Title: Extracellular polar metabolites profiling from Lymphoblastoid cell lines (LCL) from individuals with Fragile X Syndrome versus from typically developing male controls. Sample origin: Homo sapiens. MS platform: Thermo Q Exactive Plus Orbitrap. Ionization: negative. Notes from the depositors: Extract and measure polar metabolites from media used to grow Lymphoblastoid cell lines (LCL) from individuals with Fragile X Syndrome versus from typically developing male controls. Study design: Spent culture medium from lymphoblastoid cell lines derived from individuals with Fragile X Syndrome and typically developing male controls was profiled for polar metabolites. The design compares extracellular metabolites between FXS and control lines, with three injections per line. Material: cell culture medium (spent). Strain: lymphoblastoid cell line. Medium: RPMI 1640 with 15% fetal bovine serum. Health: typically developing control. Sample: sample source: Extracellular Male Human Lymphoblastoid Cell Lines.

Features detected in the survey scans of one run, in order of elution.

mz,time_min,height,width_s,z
119.034,6.03,2.6e5,16,-
137.035,6.05,2.9e5,37,-
134.071,6.05,2.0e5,37,-
143.035,6.05,1.1e5,35,-
227.067,6.05,8.5e4,10,-
122.071,6.05,8.4e4,7,-
160.892,6.05,7.3e4,82,-
93.044,6.05,7.3e4,24,-
118.003,6.05,7.3e4,17,-
141.066,6.05,7.3e4,26,-
246.972,6.05,6.8e4,16,-
187.081,6.05,6.7e4,29,-
212.057,6.05,6.6e4,14,-
159.893,6.05,6.5e4,35,-
218.068,6.05,6.4e4,9,-
84.027,6.05,6.0e4,10,-
100.003,6.05,6.0e4,9,-
135.038,6.05,5.8e4,27,-
139.014,6.05,5.0e4,9,-
256.094,6.08,1.3e5,19,-
131.043,6.08,6.4e4,16,-
205.108,6.08,6.1e4,14,-
190.061,6.08,5.5e4,32,-
134.054,6.08,4.9e4,10,-
226.083,6.10,2.0e5,16,1
146.054,6.10,1.6e5,36,-
89.013,6.10,1.1e5,32,-
182.046,6.10,1.1e5,36,-
154.946,6.10,6.8e4,23,-
117.054,6.10,5.8e4,49,-
218.981,6.10,5.7e4,12,-
106.036,6.10,5.3e4,6,-
207.088,6.10,5.1e4,26,-
278.125,6.11,4.7e4,20,-
101.023,6.13,3.1e5,17,-
71.012,6.13,2.0e5,20,-
117.020,6.13,1.8e5,16,-
184.954,6.13,1.6e5,13,-
221.975,6.13,1.1e5,13,1
202.940,6.13,8.2e4,10,-
203.973,6.13,7.6e4,16,-
108.044,6.13,6.4e4,32,-
225.024,6.13,6.3e4,14,-
147.055,6.13,4.7e4,12,-
115.943,6.15,1.0e5,14,-
162.892,6.15,9.8e4,86,-
170.996,6.17,2.4e5,17,-
158.949,6.17,8.9e4,12,-
147.030,6.20,1.3e5,32,-
178.061,6.20,1.3e5,36,-
283.078,6.20,1.2e5,19,-
242.078,6.20,8.9e4,14,-
181.051,6.20,6.8e4,16,-
117.045,6.20,6.2e4,26,-
222.098,6.20,5.3e4,14,-
138.019,6.20,4.7e4,20,-
176.057,6.22,9.5e4,29,-
219.088,6.22,5.2e4,32,-
90.932,6.25,2.7e5,91,-
133.059,6.25,1.6e5,83,-
215.067,6.25,1.3e5,17,-
90.922,6.25,1.2e5,60,-
259.130,6.25,9.9e4,23,-
122.071,6.25,6.4e4,14,-
106.036,6.25,6.1e4,14,-
218.068,6.25,5.7e4,14,-
180.033,6.27,3.8e5,14,-
185.111,6.29,7.1e4,86,-
265.044,6.29,6.2e4,14,1
91.930,6.29,5.9e4,53,-
114.933,6.32,3.1e5,83,-
153.029,6.32,1.8e5,19,-
214.021,6.32,1.3e5,20,-
171.040,6.32,9.5e4,14,-
169.040,6.32,5.2e4,25,-
122.975,6.32,5.1e4,13,-
139.014,6.34,1.2e5,23,-
202.119,6.34,1.2e5,16,-
89.026,6.34,7.6e4,9,-
151.031,6.34,5.6e4,14,-
115.002,6.34,5.0e4,32,-
108.019,6.37,4.3e5,27,-
146.081,6.37,2.9e5,17,-
94.003,6.37,1.9e5,6,-
117.020,6.37,1.8e5,7,-
76.003,6.37,1.3e5,7,-
157.086,6.37,1.0e5,99,-
104.024,6.37,9.8e4,29,-
115.014,6.37,8.4e4,7,-
137.046,6.37,8.3e4,9,-
98.035,6.37,8.2e4,36,-
126.030,6.37,7.3e4,35,-
100.003,6.37,6.5e4,12,-
84.019,6.37,6.1e4,6,-
147.055,6.37,4.9e4,14,-
173.007,6.39,2.3e5,14,-
325.042,6.39,1.3e5,13,-
251.951,6.39,1.3e5,14,1
213.000,6.39,1.1e5,13,-
140.071,6.39,5.0e4,53,-
96.984,6.39,4.9e4,16,-
236.004,6.42,1.8e5,16,-
182.963,6.42,1.7e5,105,-
135.970,6.42,1.2e5,85,-
248.957,6.42,7.3e4,16,-
118.932,6.42,6.4e4,62,-
184.960,6.42,6.3e4,82,-
151.020,6.46,6.6e4,12,-
136.998,6.46,6.0e4,26,-
296.074,6.49,5.8e4,13,-
89.026,6.49,5.7e4,13,-
116.066,6.49,5.5e4,9,-
237.871,6.49,1.3e5,58,-
196.010,6.51,5.8e4,23,-
215.996,6.54,8.3e4,19,-
152.995,6.54,5.2e4,17,-
161.913,6.56,1.2e5,66,-
117.020,6.56,1.2e5,10,-
190.001,6.56,9.7e4,14,-
201.049,6.56,7.8e4,13,-
289.071,6.56,7.3e4,10,-
126.030,6.56,6.6e4,20,-
79.029,6.56,6.1e4,4,-
122.071,6.56,5.6e4,10,-
147.055,6.56,5.4e4,10,-
187.073,6.56,4.8e4,9,-
219.088,6.56,4.7e4,7,-
255.133,6.56,9.2e4,11,1
240.871,6.58,1.8e5,68,-
228.932,6.58,8.7e4,39,-
239.871,6.58,8.1e4,60,-
80.010,6.58,4.9e4,50,-
143.915,6.61,1.2e5,52,-
242.873,6.61,8.0e4,60,-
172.006,6.61,6.8e4,16,-
238.870,6.61,1.4e5,60,-
121.051,6.63,4.3e5,6,-
192.911,6.63,1.4e5,69,-
162.959,6.63,1.2e5,48,-
100.984,6.63,9.1e4,81,-
116.067,6.63,7.9e4,13,-
135.944,6.63,4.9e4,19,-
234.872,6.66,1.4e5,63,-
236.870,6.66,7.2e4,61,-
122.966,6.66,5.3e4,46,-
116.920,6.68,6.5e4,22,-
154.946,6.70,8.3e4,34,-
180.059,6.73,5.3e4,6,-
172.957,6.75,2.1e5,37,-
242.041,6.75,1.3e5,23,-
188.093,6.75,7.9e4,24,-
573.116,6.75,7.4e4,18,-
170.046,6.75,7.0e4,32,-
149.054,6.75,6.5e4,19,-
144.019,6.75,6.3e4,39,-
135.038,6.75,5.8e4,10,-
217.108,6.75,5.5e4,16,-
121.059,6.75,5.1e4,20,-
146.046,6.75,5.0e4,10,-
115.029,6.78,6.6e4,7,-
141.066,6.78,6.0e4,23,-
122.975,6.78,5.9e4,11,-
190.061,6.78,5.3e4,7,-
147.067,6.80,4.3e5,46,-
162.066,6.80,4.1e5,45,-
189.077,6.80,4.0e5,43,-
177.077,6.80,3.2e5,14,-
173.046,6.80,3.1e5,37,-
138.066,6.80,2.5e5,11,-
173.082,6.80,2.4e5,22,-
216.089,6.80,2.4e5,36,-
94.003,6.80,2.4e5,11,-
138.030,6.80,2.0e5,9,-
116.024,6.80,1.9e5,33,-
135.055,6.80,1.8e5,11,-
97.039,6.80,1.8e5,36,-
117.020,6.80,1.8e5,10,-
96.055,6.80,1.7e5,23,-
150.030,6.80,1.7e5,16,-
152.045,6.80,1.5e5,11,-
160.062,6.80,1.4e5,11,-
123.019,6.80,1.4e5,45,-
191.057,6.80,1.4e5,16,-
164.082,6.80,1.3e5,24,-
139.050,6.80,1.3e5,22,-
204.088,6.80,1.2e5,20,-
140.045,6.80,1.2e5,10,-
155.035,6.80,1.2e5,34,-
132.019,6.80,1.2e5,11,-
205.072,6.80,1.1e5,11,-
135.019,6.80,1.1e5,11,-
151.050,6.80,1.1e5,11,-
115.014,6.80,1.0e5,10,-
104.024,6.80,9.6e4,10,-
97.003,6.80,9.2e4,7,-
176.057,6.80,9.1e4,13,-
137.046,6.80,8.8e4,9,-
162.030,6.80,8.4e4,19,-
182.046,6.80,8.3e4,23,-
180.076,6.80,8.2e4,10,-
